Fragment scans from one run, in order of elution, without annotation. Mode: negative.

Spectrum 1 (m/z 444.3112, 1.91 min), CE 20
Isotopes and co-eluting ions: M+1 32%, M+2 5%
MZ, Abund %
148.1078, 4
156.0872, 2
193.1581, 3
194.1608, 2
255.1724, 2
280.2104, 5
298.2154, 29
299.2285, 6
330.2362, 4
336.2491, 2
338.2528, 10
354.2650, 10
354.2885, 6
355.2814, 4
355.3073, 3
362.2166, 4
366.2842, 2
368.2869, 9
368.3051, 8
369.2947, 58
369.3914, 2
444.3160, 100

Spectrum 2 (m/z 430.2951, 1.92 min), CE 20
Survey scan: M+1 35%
MZ, Abund %
171.0727, 5
205.1607, 12
221.1762, 11
257.2217, 6
280.2078, 13
281.2112, 4
298.2256, 13
299.2253, 5
315.2185, 11
317.2456, 11
338.2367, 29
338.2791, 4
351.2853, 5
353.2702, 5
354.2748, 15
369.3196, 12
386.2983, 42
430.2988, 100

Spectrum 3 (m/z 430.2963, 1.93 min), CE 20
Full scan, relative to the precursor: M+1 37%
MZ, Abund %
108.0462, 8
143.0809, 8
170.1697, 8
221.1945, 13
264.1748, 7
269.1914, 7
270.2133, 22
280.1946, 7
283.2238, 13
292.2067, 10
297.2080, 9
298.2201, 30
299.2270, 14
316.2266, 9
330.2510, 13
342.2350, 8
358.1840, 7
368.2197, 10
368.2864, 48
386.3021, 40
413.2778, 10
430.2997, 100

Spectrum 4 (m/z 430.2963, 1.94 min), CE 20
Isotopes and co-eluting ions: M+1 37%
MZ, Abund %
148.1240, 100
148.1561, 5
148.1868, 5
221.1845, 17
280.1882, 17
284.1951, 67
286.2237, 5
296.1958, 8
298.2218, 19
298.3698, 57
299.2122, 7
309.2299, 16
338.2461, 8
349.2745, 10
352.2446, 23
352.2736, 50
368.2971, 45
369.2987, 20
386.3097, 32
430.2980, 99

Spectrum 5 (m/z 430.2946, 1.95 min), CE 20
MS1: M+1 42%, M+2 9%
MZ, Abund %
174.0984, 3
193.1508, 5
204.8668, 6
263.1555, 6
270.2227, 5
280.2047, 5
281.2077, 14
298.2069, 10
298.2247, 11
316.2277, 5
318.7325, 6
334.2456, 5
336.8919, 3
338.2305, 4
354.2728, 4
354.2944, 4
360.2935, 20
368.2838, 12
369.3024, 4
370.2636, 4
386.3056, 21
430.2958, 100

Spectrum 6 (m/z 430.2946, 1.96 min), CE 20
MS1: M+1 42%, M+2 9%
MZ, Abund %
116.0516, 16
120.8938, 16
144.0863, 47
167.1217, 78
177.1226, 61
178.1939, 100
189.1228, 25
191.1532, 20
217.1563, 41
218.1563, 19
227.8939, 18
232.1767, 30
280.2119, 16
297.2058, 18
298.2094, 18
317.2408, 31
336.2455, 23
336.2691, 32
338.2465, 31
368.2872, 29
369.2870, 26
386.3069, 75

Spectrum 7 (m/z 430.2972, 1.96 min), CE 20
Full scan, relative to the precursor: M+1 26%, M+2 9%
MZ, Abund %
106.0621, 3
148.1077, 4
181.0457, 3
194.1642, 9
230.1519, 3
249.1920, 4
254.1992, 3
255.2112, 4
259.1795, 5
286.2076, 5
297.1986, 11
298.2164, 26
299.2169, 5
308.1322, 5
316.2192, 13
338.2636, 3
350.2764, 6
352.2633, 5
368.2849, 8
369.2851, 27
386.3041, 5
430.2957, 100

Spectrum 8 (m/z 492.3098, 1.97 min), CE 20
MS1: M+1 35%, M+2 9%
MZ, Abund %
103.0561, 1
119.0466, 4
122.8846, 1
147.0452, 6
193.1573, 3
253.1711, 1
254.1968, 2
280.1998, 8
281.2081, 6
298.2183, 100
298.3043, 9
299.2217, 22
300.2087, 2
300.2251, 2
308.1839, 1
344.2624, 1
492.3118, 13

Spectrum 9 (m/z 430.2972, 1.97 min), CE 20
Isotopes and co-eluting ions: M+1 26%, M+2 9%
MZ, Abund %
136.1174, 17
148.1113, 4
162.8403, 9
221.1963, 16
222.2021, 12
280.2088, 4
284.2099, 37
297.2002, 6
297.2158, 5
298.2063, 11
299.2090, 67
316.2254, 5
338.2519, 7
354.2669, 5
369.3000, 5
386.3060, 9
430.2956, 100

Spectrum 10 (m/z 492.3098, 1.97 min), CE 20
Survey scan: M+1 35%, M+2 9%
MZ, Abund %
147.0432, 4
147.0532, 2
162.0635, 2
189.1358, 2
219.1788, 1
254.1894, 2
255.1901, 2
280.2042, 5
281.2071, 2
298.1790, 1
298.2165, 100
299.2169, 26
300.2208, 2
345.2659, 2
492.3106, 12

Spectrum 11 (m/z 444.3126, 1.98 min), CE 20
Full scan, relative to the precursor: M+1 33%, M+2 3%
MZ, Abund %
105.0628, 2
120.0841, 2
161.0960, 2
172.0608, 2
177.1324, 2
219.1776, 3
231.1737, 3
264.1731, 4
286.2090, 7
298.2161, 18
300.2267, 3
316.2310, 2
337.2756, 5
339.2438, 6
352.2751, 2
354.2773, 11
355.2852, 2
368.2890, 2
399.2552, 2
416.2742, 5
418.0540, 2
444.3071, 100

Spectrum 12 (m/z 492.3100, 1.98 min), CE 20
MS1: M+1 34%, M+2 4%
MZ, Abund %
103.0538, 2
104.0518, 4
120.0774, 2
127.1363, 1
147.0451, 4
156.0801, 1
163.9010, 3
193.1615, 4
254.2080, 1
271.2090, 2
280.2062, 5
281.2102, 2
282.2182, 1
298.2164, 100
299.2215, 32
300.2250, 1
314.2028, 2
432.3167, 1
492.3143, 16

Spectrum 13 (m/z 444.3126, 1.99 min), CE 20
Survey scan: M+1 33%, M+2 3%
MZ, Abund %
117.0934, 38
156.0849, 59
163.0180, 21
207.1697, 20
224.1383, 57
264.1805, 40
279.1945, 24
280.2017, 58
298.2246, 17
299.2116, 25
324.2614, 100
335.2475, 19
344.2625, 44
354.2555, 75
354.2836, 17
355.2775, 23
369.2887, 27
371.2347, 79
400.3125, 22

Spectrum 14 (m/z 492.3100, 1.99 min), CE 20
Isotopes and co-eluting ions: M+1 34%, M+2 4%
MZ, Abund %
103.0529, 4
105.0594, 2
120.0808, 2
129.0589, 2
147.0455, 3
147.1644, 4
148.0485, 2
157.0392, 2
188.1195, 1
219.1815, 2
254.1867, 6
270.2245, 5
280.2064, 7
281.2112, 3
282.2123, 1
298.2173, 100
299.2187, 21
300.2285, 8
347.0923, 2
492.3092, 11

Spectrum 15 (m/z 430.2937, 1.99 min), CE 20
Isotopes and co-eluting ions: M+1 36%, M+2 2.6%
MZ, Abund %
178.1268, 20
180.1535, 34
221.1898, 100
242.1873, 22
298.2235, 18
299.2164, 22
300.2346, 18
301.2140, 21
316.2243, 16
338.2478, 15
367.0825, 23
368.2843, 77
368.4266, 26
369.2826, 19
369.3183, 42
386.3125, 90

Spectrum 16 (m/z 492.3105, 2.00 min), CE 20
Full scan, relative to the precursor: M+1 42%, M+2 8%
MZ, Abund %
103.0547, 1
118.0661, 2
147.0430, 8
185.0670, 1
219.1690, 2
220.1082, 1
254.1978, 5
280.2055, 3
281.2068, 1
298.2158, 100
299.2249, 20
300.2202, 3
308.1953, 1
345.2614, 2
374.2574, 1
492.3145, 21

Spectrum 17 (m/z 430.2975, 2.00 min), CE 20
MZ, Abund %
181.9103, 6
221.1966, 10
244.1742, 5
254.1830, 6
286.2191, 10
294.1888, 5
296.1891, 5
298.2085, 25
317.2095, 5
317.2414, 9
357.2922, 6
368.2749, 6
368.3033, 12
369.3118, 21
370.2911, 7
386.3073, 13
430.2929, 100

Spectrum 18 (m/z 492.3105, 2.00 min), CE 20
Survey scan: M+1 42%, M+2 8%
MZ, Abund %
120.0794, 1
147.0381, 4
147.0516, 10
148.0481, 3
197.1242, 2
201.8478, 2
219.1770, 1
231.2105, 2
254.1989, 2
268.1974, 2
280.2069, 5
298.1634, 2
298.2161, 100
298.2633, 11
299.2243, 29
300.2117, 3
300.2313, 3
303.2300, 1
348.1282, 2
385.2768, 1
402.2833, 1
422.7726, 2

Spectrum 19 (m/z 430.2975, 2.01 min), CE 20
MZ, Abund %
109.1055, 5
136.1102, 4
164.1111, 6
205.1597, 11
207.1717, 18
263.0110, 6
279.1966, 10
280.1896, 5
281.2074, 5
282.2194, 7
287.2212, 6
301.2390, 10
368.2856, 17
368.3053, 11
369.2997, 17
386.3296, 4
392.9742, 5
430.2989, 100

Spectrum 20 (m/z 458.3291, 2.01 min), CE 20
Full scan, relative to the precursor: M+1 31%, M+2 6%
MZ, Abund %
120.0762, 5
162.1350, 5
177.1355, 4
179.1234, 4
189.1340, 3
193.1572, 5
206.1801, 4
219.1697, 4
239.0089, 4
268.2069, 7
270.2301, 4
280.2161, 3
281.1712, 3
292.2020, 10
297.2078, 17
298.2142, 50
318.7138, 4
348.2669, 5
350.2982, 4
352.2633, 4
368.2928, 25
458.3340, 100

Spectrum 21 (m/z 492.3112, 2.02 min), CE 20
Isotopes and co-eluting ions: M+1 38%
MZ, Abund %
120.0770, 1
120.0903, 3
146.0584, 1
147.0358, 27
174.0922, 3
177.1374, 3
188.8455, 3
205.1612, 14
242.8692, 1
254.1885, 2
256.2055, 1
268.2191, 2
280.2002, 12
298.2157, 100
298.2289, 44
299.2207, 31
300.2226, 3
300.2390, 2
325.2473, 2
481.1949, 2
492.3094, 16

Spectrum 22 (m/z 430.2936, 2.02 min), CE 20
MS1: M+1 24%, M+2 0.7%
MZ, Abund %
108.0427, 66
150.9291, 16
184.8190, 21
221.1821, 14
232.1702, 18
254.2146, 18
270.2311, 16
280.2129, 52
282.2194, 67
297.2058, 13
298.2126, 100
299.2247, 45
316.2326, 78
329.1835, 86
355.2952, 17
369.3074, 38
370.3049, 14
386.2982, 83
386.3191, 65

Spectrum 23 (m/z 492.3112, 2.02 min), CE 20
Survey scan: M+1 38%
MZ, Abund %
107.0341, 2
117.0715, 3
118.0708, 5
120.0842, 3
147.0426, 10
149.1287, 2
157.0917, 2
264.1782, 2
268.2043, 5
280.2053, 3
298.1903, 7
298.2156, 100
298.7676, 1
299.1870, 2
299.2150, 62
299.2573, 1
344.2545, 6
375.2479, 3
411.2272, 2
434.3322, 9
492.3125, 19

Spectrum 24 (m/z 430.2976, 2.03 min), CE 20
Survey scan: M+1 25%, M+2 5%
MZ, Abund %
131.0658, 100
221.2030, 39
222.1905, 29
268.2206, 27
280.2147, 64
298.2028, 23
386.2992, 32
387.1466, 36

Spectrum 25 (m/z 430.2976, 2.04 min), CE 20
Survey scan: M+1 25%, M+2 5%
MZ, Abund %
120.0436, 26
131.0762, 10
164.1014, 14
178.1141, 12
179.1475, 19
192.1276, 13
195.1085, 23
216.1371, 13
221.1808, 24
221.1932, 22
222.1893, 10
238.1635, 10
298.2268, 44
299.2136, 22
316.2431, 13
317.2454, 11
340.3009, 29
368.2954, 64
368.3157, 29
386.2990, 64
387.3325, 45
430.3015, 100

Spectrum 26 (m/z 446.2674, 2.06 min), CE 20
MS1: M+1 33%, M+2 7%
MZ, Abund %
178.8466, 1
208.9355, 1
219.1716, 6
254.1981, 20
255.2035, 5
259.0868, 1
270.2065, 2
298.2154, 100
299.2233, 8
300.2228, 2
446.2670, 10

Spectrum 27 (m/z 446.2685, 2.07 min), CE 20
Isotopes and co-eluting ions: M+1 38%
MZ, Abund %
103.0542, 4
147.0408, 1
155.0765, 1
254.1761, 10
254.1953, 8
254.2670, 3
255.1933, 2
255.2260, 3
280.2003, 4
287.0522, 2
298.2125, 100
298.2410, 14
299.2177, 18
299.2559, 2
300.2380, 3
322.2175, 2
370.2579, 8
446.2722, 12

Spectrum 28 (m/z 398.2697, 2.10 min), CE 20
MZ, Abund %
140.0009, 21
254.1909, 46
298.2223, 100
299.2219, 66
338.2470, 25
353.2601, 36
354.2727, 10
398.2646, 62

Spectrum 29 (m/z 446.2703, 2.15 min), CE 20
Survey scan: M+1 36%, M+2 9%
MZ, Abund %
103.0529, 1
143.0791, 2
144.0853, 7
147.0486, 9
156.0831, 3
202.9099, 1
230.1685, 2
252.1969, 4
253.1956, 4
255.9841, 3
265.2001, 2
270.2009, 1
280.2094, 6
281.2206, 4
282.2331, 5
298.2228, 100
299.2242, 35
300.2227, 4
355.3123, 1
369.3056, 7
444.2473, 1
446.2677, 1

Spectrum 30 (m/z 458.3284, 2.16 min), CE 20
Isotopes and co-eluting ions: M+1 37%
MZ, Abund %
144.0762, 6
203.1456, 4
246.9820, 4
259.2052, 4
279.1908, 5
297.2179, 19
298.2113, 35
299.2143, 19
300.2310, 4
337.2340, 4
350.2505, 4
352.2579, 15
367.2964, 4
368.3034, 10
398.2979, 12
399.3208, 4
458.3336, 100

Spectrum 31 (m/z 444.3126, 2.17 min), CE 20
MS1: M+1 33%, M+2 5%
MZ, Abund %
120.0772, 5
131.0530, 3
134.0576, 6
147.0432, 17
148.1213, 9
177.1263, 11
205.1516, 12
220.1698, 6
264.1801, 4
269.2110, 5
269.2308, 5
280.1711, 10
281.2116, 6
286.2265, 3
297.2146, 8
298.2176, 100
299.2112, 7
338.2478, 6
339.2537, 6
368.3115, 4
387.1602, 14
444.3176, 99

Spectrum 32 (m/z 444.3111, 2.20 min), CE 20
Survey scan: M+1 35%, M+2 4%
MZ, Abund %
120.0841, 4
147.0325, 3
147.0408, 3
156.0173, 2
176.8537, 2
189.0806, 2
190.1049, 2
231.1752, 10
269.2097, 5
278.2022, 6
280.2079, 16
284.2038, 3
289.9064, 4
297.2231, 6
298.2067, 31
300.2266, 4
338.2292, 7
352.2780, 3
354.2786, 6
356.2786, 3
401.0992, 2
444.3155, 100

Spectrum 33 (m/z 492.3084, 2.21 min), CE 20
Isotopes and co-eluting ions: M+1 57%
MZ, Abund %
144.0819, 1
147.0460, 2
171.1359, 5
175.0939, 1
193.1581, 1
254.2007, 3
279.2044, 2
280.2029, 3
282.2180, 3
293.9690, 1
297.2201, 2
298.1871, 3
298.2174, 100
298.3298, 4
299.2207, 41
300.2312, 2
301.2355, 1
322.9940, 1
402.2788, 2
492.3115, 16

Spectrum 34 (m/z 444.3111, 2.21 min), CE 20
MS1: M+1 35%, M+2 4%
MZ, Abund %
104.0480, 7
148.1082, 39
177.1255, 3
177.1365, 4
182.0935, 6
194.1626, 7
218.1534, 16
219.1716, 7
220.1890, 6
250.1633, 10
266.1949, 42
280.2155, 36
297.2008, 4
298.2172, 24
299.2221, 6
330.2057, 5
338.2519, 5
354.2901, 7
365.2742, 5
368.3192, 6
403.2948, 4
444.3166, 100

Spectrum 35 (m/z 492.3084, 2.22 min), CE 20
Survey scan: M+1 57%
MZ, Abund %
103.0479, 1
109.0689, 3
119.0753, 4
120.0760, 2
129.0598, 2
144.0769, 2
147.0454, 3
171.1355, 3
177.1310, 1
205.2083, 3
219.1722, 1
253.2103, 3
254.1921, 5
268.2175, 8
280.2089, 4
281.2081, 3
298.2178, 100
299.1987, 8
299.2191, 10
376.2654, 1
492.3124, 11

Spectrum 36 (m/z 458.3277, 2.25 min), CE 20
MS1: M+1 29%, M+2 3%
MZ, Abund %
153.9105, 8
205.1479, 4
247.9580, 6
249.1814, 14
280.2022, 5
280.2166, 16
283.1942, 5
297.2207, 4
298.1892, 6
298.2199, 46
298.3611, 5
301.2326, 9
315.1898, 7
352.2675, 5
368.2914, 82
369.3033, 16
414.2714, 4
414.3109, 7
414.3339, 13
458.3317, 100

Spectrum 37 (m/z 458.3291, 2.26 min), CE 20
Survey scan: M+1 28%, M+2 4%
MZ, Abund %
159.0682, 54
191.7983, 5
206.1528, 8
244.1772, 5
251.7265, 4
254.1932, 6
264.1783, 19
279.2090, 6
280.2047, 11
281.2168, 17
282.2186, 13
293.2146, 24
298.2193, 16
299.2199, 5
300.2386, 16
338.2357, 5
368.1020, 5
368.2913, 73
369.2859, 7
369.3105, 9
398.3071, 7
458.3350, 100

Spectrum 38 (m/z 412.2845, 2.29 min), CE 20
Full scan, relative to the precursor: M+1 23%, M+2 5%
MZ, Abund %
104.1147, 8
137.0098, 29
254.1859, 37
280.2166, 9
281.2058, 17
282.2188, 7
298.2149, 100
299.2195, 14
299.2311, 6
300.2369, 6
412.2810, 29

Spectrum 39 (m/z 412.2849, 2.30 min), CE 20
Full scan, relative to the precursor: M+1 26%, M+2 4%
MZ, Abund %
213.8737, 4
254.1632, 6
255.1943, 12
270.2254, 5
281.2114, 3
298.2166, 100
299.2166, 3
299.2348, 5
366.2719, 3
368.2952, 6
412.2827, 60

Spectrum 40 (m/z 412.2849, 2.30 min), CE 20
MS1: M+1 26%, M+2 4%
MZ, Abund %
127.1558, 3
159.8961, 4
214.1145, 2
252.9508, 2
254.1853, 2
254.2049, 6
255.1969, 3
268.1942, 4
280.2177, 4
293.0549, 2
298.2184, 100
299.2162, 27
300.0090, 2
300.2318, 2
302.8356, 2
352.2753, 2
368.2903, 22
369.3034, 2
412.2902, 44

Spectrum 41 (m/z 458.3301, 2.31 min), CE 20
MZ, Abund %
162.1326, 19
173.0905, 34
177.1295, 14
205.1609, 14
219.1643, 22
228.1708, 58
253.1842, 18
255.1915, 19
279.2004, 32
280.2012, 20
282.1913, 11
298.2245, 83
299.2280, 25
300.2199, 35
310.2131, 12
334.2984, 12
349.1069, 16
350.2843, 18
352.2542, 15
366.2692, 39
368.2956, 100
369.2936, 48

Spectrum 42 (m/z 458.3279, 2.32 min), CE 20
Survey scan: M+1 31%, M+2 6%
MZ, Abund %
119.0399, 3
144.0847, 3
193.1566, 3
213.1231, 5
254.2004, 5
266.1541, 4
270.2113, 3
282.1859, 4
282.2192, 3
283.2077, 3
297.2147, 8
298.2147, 43
299.2167, 2
316.2267, 4
328.2224, 4
350.2733, 6
353.2700, 3
368.2938, 13
368.3199, 3
369.3004, 14
425.0904, 5
458.3232, 100

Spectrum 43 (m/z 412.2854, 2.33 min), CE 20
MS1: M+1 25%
MZ, Abund %
137.0085, 1
145.0562, 2
182.7945, 6
242.1973, 1
254.1954, 12
262.1525, 2
270.2148, 3
298.2150, 100
298.3347, 1
299.2138, 25
299.7869, 1
300.0137, 1
300.2320, 2
368.2969, 8
369.3103, 1
412.2812, 28

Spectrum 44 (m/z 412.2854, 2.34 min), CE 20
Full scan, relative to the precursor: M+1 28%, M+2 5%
MZ, Abund %
105.0557, 2
114.0668, 3
184.1122, 2
193.1517, 2
205.1631, 16
254.1842, 5
254.2110, 2
254.8861, 2
298.2180, 100
298.3156, 3
299.1448, 2
299.2162, 22
299.2297, 11
300.2314, 4
301.2191, 2
301.2368, 4
321.8374, 1
352.2452, 3
352.2666, 4
368.2886, 2
369.3080, 3
412.2873, 82

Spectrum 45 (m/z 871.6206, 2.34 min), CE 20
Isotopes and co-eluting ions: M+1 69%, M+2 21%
MZ, Abund %
298.2237, 8
394.4771, 21
412.2717, 11
412.2868, 33
413.2991, 21
415.1090, 8
458.3264, 100
459.3201, 35
556.1301, 18
737.4611, 7

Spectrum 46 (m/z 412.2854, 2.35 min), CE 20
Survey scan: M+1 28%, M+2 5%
MZ, Abund %
105.0585, 2
106.0613, 1
142.0606, 1
147.0642, 1
254.1923, 6
268.2050, 2
280.1995, 1
298.2167, 100
298.3346, 2
299.2209, 16
300.2299, 5
308.2404, 1
368.2822, 1

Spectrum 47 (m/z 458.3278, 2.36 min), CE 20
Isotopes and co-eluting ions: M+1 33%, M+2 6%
MZ, Abund %
162.1271, 3
193.1524, 15
203.1430, 3
206.1595, 3
220.1791, 2
279.2048, 3
282.1921, 4
283.1919, 3
297.2115, 10
298.2163, 41
299.2277, 9
300.1985, 3
300.2281, 3
340.1694, 3
352.2617, 9
353.2731, 3
368.2909, 8
368.3162, 3
369.2953, 9
370.3080, 4
412.2713, 6
458.3335, 100

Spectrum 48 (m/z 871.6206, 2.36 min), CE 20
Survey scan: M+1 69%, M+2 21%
MZ, Abund %
211.1326, 5
368.2852, 6
412.2718, 16
412.3009, 7
413.2888, 11
458.3124, 100
458.3472, 29
459.3190, 9
687.3108, 7

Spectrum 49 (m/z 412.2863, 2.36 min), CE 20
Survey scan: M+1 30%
MZ, Abund %
129.0530, 2
254.1971, 3
255.1935, 1
268.2024, 2
294.0009, 1
298.2199, 100
299.2038, 7
299.2253, 17
299.2935, 2
300.2125, 2
301.2335, 3
325.8814, 4
368.2934, 2
412.2856, 44

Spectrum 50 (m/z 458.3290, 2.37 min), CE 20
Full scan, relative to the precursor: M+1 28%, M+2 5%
MZ, Abund %
162.1313, 6
177.1204, 2
193.1614, 3
201.1306, 4
205.1593, 2
206.0031, 3
266.1573, 2
268.2048, 2
269.2052, 2
270.2299, 3
280.2103, 4
282.1813, 2
285.0285, 2
286.2074, 5
297.2122, 7
298.2168, 29
350.2754, 3
352.2908, 2
368.3023, 17
369.2863, 4
369.3204, 2
458.3336, 100

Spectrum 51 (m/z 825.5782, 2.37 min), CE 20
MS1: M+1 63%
MZ, Abund %
229.1838, 6
301.2473, 13
412.2650, 35
412.2933, 100
413.2822, 12
414.3031, 9
507.1075, 6
525.1173, 6
782.3683, 11

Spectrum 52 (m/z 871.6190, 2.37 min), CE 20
MZ, Abund %
368.2915, 25
400.2362, 19
412.2828, 45
416.9578, 25
458.3141, 100
458.3390, 62
459.3301, 70
460.3343, 42
538.1681, 25
593.0109, 52
734.4613, 28
744.4085, 43
756.3377, 45
869.3579, 45

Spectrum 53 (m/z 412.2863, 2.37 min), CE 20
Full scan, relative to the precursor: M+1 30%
MZ, Abund %
105.0599, 6
142.0632, 6
174.0925, 1
219.1783, 3
254.1762, 2
254.2017, 2
268.2028, 3
280.2104, 2
290.2043, 2
298.1656, 2
298.2155, 100
299.2220, 35
300.2302, 2
301.2436, 1
352.2662, 4
353.2646, 2
367.2719, 1
412.2854, 66

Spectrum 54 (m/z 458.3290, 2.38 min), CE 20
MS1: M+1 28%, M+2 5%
MZ, Abund %
192.0997, 3
193.1603, 5
205.1560, 9
219.1696, 5
221.1881, 6
238.9302, 3
265.1695, 14
280.2003, 2
282.1765, 5
282.2216, 4
284.2043, 3
297.2147, 13
298.2143, 60
299.2099, 10
300.2271, 5
337.2428, 2
348.2635, 2
352.2525, 6
368.2994, 23
369.2924, 7
399.2787, 3
458.3314, 100

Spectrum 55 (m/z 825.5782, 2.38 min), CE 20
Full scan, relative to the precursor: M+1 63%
MZ, Abund %
160.8464, 12
386.2493, 33
412.2616, 16
412.2966, 100
413.2851, 23
474.0542, 10
474.0833, 20

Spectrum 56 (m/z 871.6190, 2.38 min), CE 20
MZ, Abund %
142.8791, 26
197.0589, 33
412.2879, 49
458.3282, 100
750.3607, 22
809.4061, 16
813.2133, 18

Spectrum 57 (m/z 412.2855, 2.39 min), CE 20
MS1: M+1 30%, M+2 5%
MZ, Abund %
146.0637, 1
213.9486, 7
221.1772, 2
254.1816, 2
254.1996, 2
268.2101, 6
279.1949, 1
280.1975, 4
282.2221, 1
294.0775, 1
296.0946, 2
296.2077, 4
298.2187, 100
299.2193, 17
300.2305, 5
316.2451, 2
368.3126, 2
412.2843, 45

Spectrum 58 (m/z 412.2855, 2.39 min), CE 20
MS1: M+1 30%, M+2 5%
MZ, Abund %
129.0612, 2
135.0338, 2
178.1274, 2
192.1335, 2
219.1747, 2
250.1567, 2
254.1844, 8
255.1878, 2
255.9812, 2
268.2027, 2
277.0465, 2
279.2327, 2
293.3073, 7
298.2161, 100
299.2206, 34
300.2291, 5
308.0018, 2
334.2567, 2
336.2657, 1
352.2492, 2
369.3015, 3
412.2859, 77

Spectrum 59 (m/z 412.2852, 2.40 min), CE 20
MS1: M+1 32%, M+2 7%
MZ, Abund %
213.9705, 3
231.1641, 6
241.1869, 13
254.1930, 5
255.1925, 12
256.9742, 5
266.1831, 4
298.2207, 100
299.2014, 7
299.2229, 25
300.2167, 12
344.4110, 4
412.2853, 93

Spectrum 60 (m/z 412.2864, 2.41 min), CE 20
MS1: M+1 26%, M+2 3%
MZ, Abund %
142.0668, 5
250.1550, 4
254.1987, 11
269.8000, 6
298.2132, 83
298.2463, 4
299.2283, 14
412.2899, 100

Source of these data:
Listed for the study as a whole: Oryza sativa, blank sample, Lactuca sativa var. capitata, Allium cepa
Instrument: Waters Xevo G2 Q-Tof
Sample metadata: tissue: spike inflorescence; organism: Zingiber mioga
Data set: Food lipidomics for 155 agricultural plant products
